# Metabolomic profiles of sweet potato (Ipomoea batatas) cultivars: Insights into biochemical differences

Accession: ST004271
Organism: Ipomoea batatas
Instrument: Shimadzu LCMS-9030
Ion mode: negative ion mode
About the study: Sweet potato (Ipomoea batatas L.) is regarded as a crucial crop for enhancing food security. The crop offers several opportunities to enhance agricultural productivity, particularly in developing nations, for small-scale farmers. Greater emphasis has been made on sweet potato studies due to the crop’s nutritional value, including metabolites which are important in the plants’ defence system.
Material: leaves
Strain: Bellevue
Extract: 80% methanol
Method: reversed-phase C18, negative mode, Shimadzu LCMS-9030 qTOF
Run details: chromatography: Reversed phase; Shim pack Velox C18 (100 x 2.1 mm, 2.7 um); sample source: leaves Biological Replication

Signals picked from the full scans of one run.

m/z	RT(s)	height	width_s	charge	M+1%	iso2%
226.966	30	1.1e3	1	-	-	-
389.888	30	1.0e3	1	-	-	-
380.927	30	2.0e3	2	1	42	40
322.942	30	1.5e3	2	-	-	-
376.911	30	1.5e3	2	-	-	-
340.948	30	1.0e3	2	-	-	-
275.907	30	1.0e3	1	-	-	-
234.935	30	9.2e2	2	-	-	-
262.930	30	3.6e3	2	-	-	-
264.928	30	2.3e3	2	1	22	-
494.906	30	1.6e3	2	-	-	-
378.909	30	1.6e3	2	1	32	-
496.907	30	1.5e3	1	-	-	-
263.931	30	1.2e3	2	-	-	-
495.910	30	1.1e3	2	-	-	-
454.928	30	1.0e3	1	-	-	-
458.871	30	9.6e2	2	-	-	-
464.895	31	9.1e2	1	-	-	-
541.904	31	3.0e3	2	-	-	-
543.902	31	2.1e3	2	-	-	-
361.944	31	1.6e3	2	-	-	-
418.891	31	1.4e3	2	-	-	-
700.887	31	9.4e2	1	-	-	-
513.906	31	2.8e3	2	-	-	-
588.905	31	2.6e3	2	1	58	-
587.907	31	2.4e3	2	-	-	-
558.911	31	1.7e3	2	-	-	-
627.888	31	1.6e3	2	-	-	-
544.900	31	1.5e3	2	1	48	-
402.918	31	1.4e3	3	-	-	-
655.886	31	1.3e3	2	-	-	-
644.895	31	1.3e3	1	-	-	-
931.847	31	9.7e2	1	-	-	-
377.913	31	9.6e2	2	-	-	-
586.906	31	2.8e3	2	-	-	-
874.855	31	1.6e3	1	1	54	53
654.884	31	1.4e3	2	-	-	-
730.881	31	1.4e3	2	-	-	-
656.883	31	1.3e3	2	-	-	-
674.891	31	1.3e3	1	1	54	-
702.886	31	1.2e3	1	1	65	-
844.862	31	1.2e3	1	-	-	-
701.888	31	1.1e3	1	-	-	-
732.883	31	1.1e3	1	1	59	-
816.867	31	9.9e2	1	-	-	-
657.885	31	9.7e2	1	-	-	-
901.853	31	9.6e2	1	-	-	-
359.946	32	3.8e3	3	-	-	-
560.909	32	2.0e3	2	1	48	-
628.886	32	1.9e3	2	1	63	58
758.873	32	1.9e3	1	-	-	-
760.876	32	1.8e3	1	1	55	-
788.868	32	1.6e3	1	-	-	-
873.854	32	1.5e3	1	-	-	-
731.881	32	1.4e3	1	-	-	-
645.895	32	1.4e3	1	-	-	-
902.850	32	1.4e3	1	1	83	-
616.900	32	1.2e3	2	-	-	-
988.834	32	1.1e3	1	-	-	-
590.903	32	9.7e2	2	-	-	-
362.942	32	9.2e2	2	-	-	-
624.864	32	9.2e2	1	-	-	-
557.888	32	3.6e3	1	-	-	-
510.882	32	2.9e3	1	1	52	73
670.865	32	2.4e3	1	-	-	-
644.871	32	2.1e3	1	-	-	-
444.905	32	3.6e3	1	1	38	26
640.848	32	3.1e3	1	1	62	-
443.907	32	2.9e3	1	-	-	-
396.901	32	2.8e3	1	-	-	-
470.902	32	2.6e3	1	1	44	-
668.845	32	1.4e3	1	-	-	-
397.902	32	1.3e3	1	-	-	-
276.956	33	2.9e3	3	-	-	-
526.868	33	2.1e3	1	-	-	-
528.867	33	1.9e3	1	-	-	-
398.899	33	1.7e3	1	-	-	-
278.916	33	1.7e3	2	-	-	-
476.858	33	1.6e3	1	-	-	-
478.857	33	1.2e3	1	-	-	-
669.845	33	1.1e3	1	-	-	-
640.826	33	2.8e3	1	-	-	-
356.921	33	2.4e3	1	1	36	53
638.824	33	2.3e3	1	1	55	-
560.820	33	1.7e3	1	-	-	-
646.782	33	1.3e3	1	-	-	-
200.974	33	1.2e3	3	-	-	-
362.879	33	1.2e3	1	-	-	-
562.818	33	1.2e3	1	-	-	-
644.782	33	1.1e3	1	-	-	-
608.805	33	2.2e3	1	1	52	71
722.787	33	1.7e3	1	-	-	-
446.841	33	1.7e3	1	-	-	-
444.880	33	1.6e3	1	-	-	-
336.130	33	1.4e3	2	-	-	-
806.745	33	1.0e3	1	-	-	-
130.983	33	1.0e3	3	-	-	-
448.838	33	9.7e2	1	-	-	-
382.136	33	2.1e3	2	-	-	-
692.766	33	1.6e3	1	-	-	-
248.897	33	1.4e3	1	-	-	-
494.825	33	1.2e3	1	-	-	-
332.862	33	1.1e3	1	-	-	-
530.802	33	9.3e2	1	-	-	-
684.737	33	9.1e2	1	-	-	-
430.851	33	1.5e3	1	1	34	74
416.822	33	1.2e3	1	-	-	-
514.816	33	1.0e3	1	-	-	-
148.949	33	1.0e3	2	-	-	-
128.959	34	2.3e3	2	-	-	-
400.834	34	2.3e3	2	-	-	-
401.017	34	1.8e3	2	-	-	-
232.911	34	1.4e3	1	-	-	-
296.882	34	1.3e3	2	-	-	-
318.870	34	1.1e3	1	-	-	-
380.845	34	9.4e2	1	-	-	-
316.872	34	1.4e3	2	-	-	-
402.832	34	1.4e3	1	-	-	-
286.853	34	9.7e2	2	-	-	-
545.114	34	1.5e3	2	-	-	-
118.930	34	1.1e3	2	-	-	-
288.851	34	9.5e2	2	-	-	-
415.147	34	2.7e3	3	-	-	-
145.949	34	9.3e2	2	-	-	-
471.077	35	3.9e3	2	1	17	-
299.099	35	1.5e3	3	-	-	-
275.018	35	2.6e3	1	-	-	-
535.085	35	9.8e2	2	-	-	-
461.047	35	3.3e3	2	1	18	45
453.120	35	2.4e3	2	-	-	-
253.093	36	1.0e3	3	-	-	-
113.024	36	9.9e2	3	-	-	-
289.070	36	1.3e3	3	-	-	-
446.153	36	1.0e3	1	-	-	-
264.989	36	2.1e3	3	-	-	-
135.030	36	1.1e3	3	-	-	-
365.048	36	1.0e3	2	-	-	-
478.143	36	3.7e3	4	1	28	-
395.061	36	2.0e3	3	-	-	-
447.136	36	1.3e3	2	-	-	-
146.045	36	1.2e3	5	-	-	-
431.142	36	9.7e2	2	-	-	-
401.131	36	2.1e3	3	-	-	-
437.072	36	1.6e3	3	-	-	-
149.045	36	1.2e3	6	-	-	-
445.156	36	1.0e3	1	-	-	-
477.147	36	9.6e2	2	-	-	-
486.221	37	1.3e3	3	-	-	-
415.042	37	1.1e3	6	-	-	-
291.050	37	9.3e2	6	-	-	-
478.038	37	9.9e2	6	-	-	-
451.019	37	1.6e3	7	-	-	-
453.017	37	1.4e3	6	-	-	-
607.106	37	1.2e3	5	-	-	-
445.121	38	1.0e3	5	-	-	-
507.157	38	1.9e3	4	-	-	-
242.052	38	1.9e3	6	-	-	-
134.017	38	1.1e3	7	-	-	-
165.040	38	3.8e3	7	-	-	-
151.061	38	9.3e2	5	-	-	-
193.061	38	3.1e3	6	-	-	-
195.051	38	2.5e3	5	-	-	-
549.169	38	1.6e3	4	-	-	-
319.008	38	1.1e3	21	-	-	-
421.040	38	3.9e3	7	-	-	-
245.042	39	9.8e2	11	-	-	-
453.106	39	3.3e3	5	-	-	-
191.151	39	2.1e3	2	-	-	-
254.052	39	2.0e3	5	-	-	-
385.126	39	1.7e3	5	-	-	-
267.072	39	1.5e3	6	-	-	-
475.132	39	2.3e3	4	-	-	-
365.079	39	1.6e3	6	-	-	-
191.279	39	9.7e2	4	-	-	-
303.049	39	1.2e3	5	-	-	-
383.222	39	1.1e3	2	-	-	-
173.045	39	9.1e2	5	-	-	-
435.126	40	2.3e3	7	-	-	-
181.072	40	1.8e3	7	-	-	-
390.110	40	1.4e3	3	-	-	-
241.012	40	1.0e3	4	-	-	-
223.046	40	1.2e3	7	-	-	-
383.235	40	1.1e3	3	-	-	-
333.062	40	3.0e3	11	-	-	-
329.927	40	1.3e3	8	-	-	-
391.106	40	3.7e3	5	-	-	-
245.039	40	1.4e3	2	-	-	-
191.203	40	1.3e3	2	-	-	-
289.033	40	1.2e3	6	-	-	-
571.093	40	1.8e3	11	-	-	-
281.051	40	9.9e2	14	-	-	-
362.998	41	3.6e3	8	-	-	-
496.916	41	2.2e3	8	-	-	-
110.985	41	1.4e3	5	-	-	-
326.982	41	9.7e2	7	-	-	-
437.035	41	1.2e3	4	-	-	-
239.077	41	1.8e3	8	-	-	-
400.954	41	1.6e3	9	-	-	-
219.015	41	1.1e3	10	-	-	-
364.901	42	1.5e3	6	-	-	-
356.927	42	1.1e3	9	-	-	-
498.917	42	1.1e3	6	-	-	-
374.998	42	9.0e2	8	-	-	-
304.992	42	1.0e3	7	-	-	-
460.959	43	1.8e3	7	-	-	-
444.974	43	1.3e3	6	-	-	-
547.039	43	2.1e3	9	1	22	-
594.887	43	1.7e3	3	-	-	-
470.959	43	1.3e3	6	-	-	-
540.946	43	1.3e3	7	-	-	-
726.899	43	1.1e3	7	-	-	-
556.931	43	2.9e3	6	-	-	-
417.018	43	9.6e2	7	-	-	-
824.869	43	1.0e3	4	-	-	-
650.987	44	1.8e3	6	-	-	-
459.963	44	1.4e3	6	-	-	-
129.019	44	2.6e3	10	-	-	-
688.943	44	2.0e3	6	-	-	-
423.004	44	1.9e3	7	-	-	-
452.970	44	1.0e3	5	-	-	-
672.958	44	1.0e3	6	-	-	-
326.944	44	1.9e3	8	-	-	-
473.915	44	1.3e3	5	-	-	-
318.971	44	1.1e3	6	-	-	-
442.975	44	2.7e3	7	-	-	-
578.902	44	1.2e3	4	-	-	-
405.020	44	3.1e3	8	1	28	-
433.003	44	2.8e3	7	-	-	-
480.935	44	9.7e2	4	-	-	-
454.973	44	9.1e2	9	-	-	-
435.959	45	1.4e3	7	-	-	-
371.883	46	1.1e3	6	-	-	-
221.030	47	1.2e3	8	-	-	-
565.049	47	1.1e3	17	-	-	-
318.059	47	1.4e3	11	-	-	-
205.035	47	3.7e3	15	-	-	-
147.030	48	1.5e3	11	-	-	-
360.072	48	1.5e3	9	-	-	-
513.116	48	1.2e3	12	-	-	-
417.023	48	1.0e3	4	-	-	-
117.019	48	1.2e3	5	-	-	-
319.053	49	9.3e2	9	-	-	-
337.045	49	2.5e3	6	-	-	-
459.136	49	9.6e2	9	-	-	-
432.108	50	1.1e3	9	-	-	-
645.190	50	1.3e3	7	-	-	-
191.118	50	1.3e3	15	-	-	-
685.185	50	9.4e2	7	-	-	-
647.204	51	1.1e3	8	-	-	-
505.143	51	1.3e3	11	-	-	-
359.062	51	1.1e3	7	-	-	-
388.118	52	1.9e3	17	-	-	-
242.067	52	1.1e3	11	-	-	-
484.017	52	1.1e3	15	-	-	-
405.064	53	1.5e3	12	-	-	-
370.087	53	2.1e3	8	-	-	-
461.152	53	3.0e3	18	-	-	-
415.147	53	1.0e3	16	-	-	-
483.115	53	9.6e2	6	-	-	-
359.099	54	2.5e3	10	-	-	-
309.118	54	2.5e3	13	-	-	-
191.123	54	1.1e3	2	-	-	-
453.102	54	9.3e2	3	-	-	-
133.050	55	1.3e3	6	-	-	-
337.071	55	9.3e2	6	-	-	-
355.125	56	1.6e3	6	-	-	-
347.099	56	3.0e3	8	-	-	-
159.030	56	1.6e3	8	-	-	-
301.093	57	1.6e3	8	-	-	-
372.103	57	1.2e3	8	-	-	-
332.071	58	1.1e3	8	-	-	-
411.025	58	1.1e3	15	-	-	-
497.130	58	1.2e3	12	-	-	-
507.138	59	1.2e3	13	-	-	-
315.073	60	3.3e3	18	-	-	-
381.013	61	1.1e3	18	-	-	-
311.077	63	2.7e3	9	-	-	-
153.019	63	1.9e3	8	-	-	-
429.089	63	2.7e3	14	1	25	-
395.030	64	3.8e3	8	1	18	-
345.083	64	2.8e3	11	-	-	-
137.024	64	1.5e3	9	-	-	-
411.077	64	1.0e3	9	-	-	-
475.111	64	1.2e3	14	-	-	-
335.054	64	1.5e3	11	-	-	-
164.072	64	1.0e3	6	-	-	-
423.061	65	1.8e3	10	-	-	-
273.002	66	1.3e3	15	-	-	-
473.131	69	1.4e3	11	-	-	-
463.110	70	1.7e3	9	1	31	-
261.008	71	2.9e3	12	-	-	-
385.024	71	2.0e3	17	-	-	-
535.088	71	9.8e2	15	-	-	-
323.135	72	1.2e3	12	-	-	-
311.135	74	2.3e3	10	-	-	-
417.200	74	1.3e3	8	-	-	-
299.078	75	3.8e3	10	-	-	-
725.180	75	1.0e3	7	-	-	-
342.091	75	1.2e3	12	-	-	-
511.109	76	9.5e2	13	-	-	-
374.073	76	1.1e3	8	-	-	-
504.145	76	1.4e3	9	-	-	-
153.019	76	1.4e3	8	-	-	-
391.065	76	1.3e3	5	-	-	-
387.190	76	9.8e2	14	-	-	-
347.055	77	1.2e3	5	-	-	-
498.162	77	1.7e3	14	-	-	-
353.199	77	1.6e3	2	-	-	-
467.120	78	1.9e3	21	-	-	-
401.110	78	9.1e2	15	-	-	-
353.292	81	9.3e2	3	-	-	-
421.068	81	1.4e3	5	-	-	-
391.045	81	3.0e3	17	1	27	-
179.035	82	1.4e3	15	-	-	-
353.237	83	1.2e3	2	-	-	-
433.100	83	3.6e3	15	1	24	-
329.088	84	2.1e3	14	-	-	-
353.378	85	1.0e3	3	-	-	-
353.497	85	9.2e2	2	-	-	-
353.292	85	1.2e3	2	-	-	-
156.066	85	1.0e3	5	-	-	-
495.995	86	1.9e3	17	-	-	-
443.058	86	1.3e3	17	-	-	-
411.047	86	1.2e3	18	-	-	-
465.067	86	1.8e3	17	-	-	-
367.067	87	1.1e3	17	-	-	-
421.071	87	1.6e3	15	-	-	-
739.183	87	1.0e3	11	-	-	-
353.307	87	1.3e3	3	-	-	-
353.418	87	1.1e3	2	-	-	-
353.282	88	1.4e3	2	-	-	-
431.120	88	2.1e3	18	-	-	-
353.480	88	9.6e2	4	-	-	-
354.187	88	9.6e2	6	-	-	-
723.179	88	3.7e3	10	1	36	-
353.587	88	1.4e3	2	-	-	-
366.022	88	1.3e3	4	-	-	-
353.733	88	1.1e3	1	-	-	-
356.098	89	1.4e3	11	-	-	-
353.312	89	1.4e3	2	-	-	-
353.536	89	1.5e3	2	-	-	-
353.651	89	1.1e3	1	-	-	-
731.170	89	1.2e3	7	-	-	-
353.629	89	1.2e3	2	-	-	-
452.062	89	1.0e3	15	-	-	-
353.607	90	9.6e2	3	-	-	-
351.073	90	1.3e3	12	-	-	-
353.676	90	1.2e3	5	-	-	-
745.146	90	2.6e3	5	-	-	-
473.041	90	1.5e3	18	-	-	-
437.042	90	1.4e3	16	-	-	-
353.554	90	9.5e2	2	-	-	-
376.074	91	3.4e3	18	-	-	-
761.104	91	9.1e2	13	-	-	-
746.155	91	1.0e3	11	-	-	-
709.190	91	1.5e3	9	-	-	-
354.208	91	1.5e3	16	-	-	-
178.993	91	2.0e3	8	-	-	-
751.149	91	1.1e3	15	-	-	-
353.298	92	9.9e2	1	-	-	-
354.232	92	1.1e3	14	-	-	-
452.006	92	1.0e3	13	-	-	-
453.013	92	1.9e3	17	-	-	-
549.095	92	9.8e2	11	-	-	-
353.650	93	1.0e3	2	-	-	-
353.551	93	1.1e3	2	-	-	-
366.021	93	1.2e3	6	-	-	-
451.250	93	9.4e2	3	-	-	-
353.673	94	1.0e3	1	-	-	-
691.153	94	1.4e3	5	-	-	-
541.122	94	1.0e3	17	-	-	-
377.081	94	9.7e2	1	-	-	-
453.131	95	1.4e3	10	-	-	-
437.110	95	1.9e3	7	-	-	-
367.012	95	1.2e3	2	-	-	-
497.126	96	2.0e3	4	-	-	-
377.076	96	1.1e3	2	-	-	-
371.097	97	1.1e3	9	-	-	-
353.204	98	2.8e3	3	-	-	-
400.053	98	1.2e3	10	-	-	-
366.005	99	1.1e3	1	-	-	-
353.197	99	1.9e3	1	-	-	-
447.115	100	3.6e3	9	-	-	-
353.209	101	9.5e2	1	-	-	-
316.076	101	1.1e3	7	-	-	-
337.057	101	1.2e3	10	-	-	-
379.076	101	1.1e3	4	-	-	-
448.119	101	1.0e3	10	-	-	-
383.062	102	2.0e3	8	-	-	-
374.037	102	1.1e3	9	-	-	-
533.149	102	1.1e3	4	-	-	-
375.031	102	2.4e3	10	-	-	-
219.051	103	1.8e3	11	-	-	-
404.084	103	1.1e3	13	-	-	-
507.137	103	1.9e3	14	-	-	-
351.049	103	1.8e3	8	-	-	-
299.077	103	1.5e3	13	-	-	-
499.106	104	1.8e3	15	-	-	-
467.120	104	2.5e3	19	-	-	-
285.062	104	1.2e3	7	-	-	-
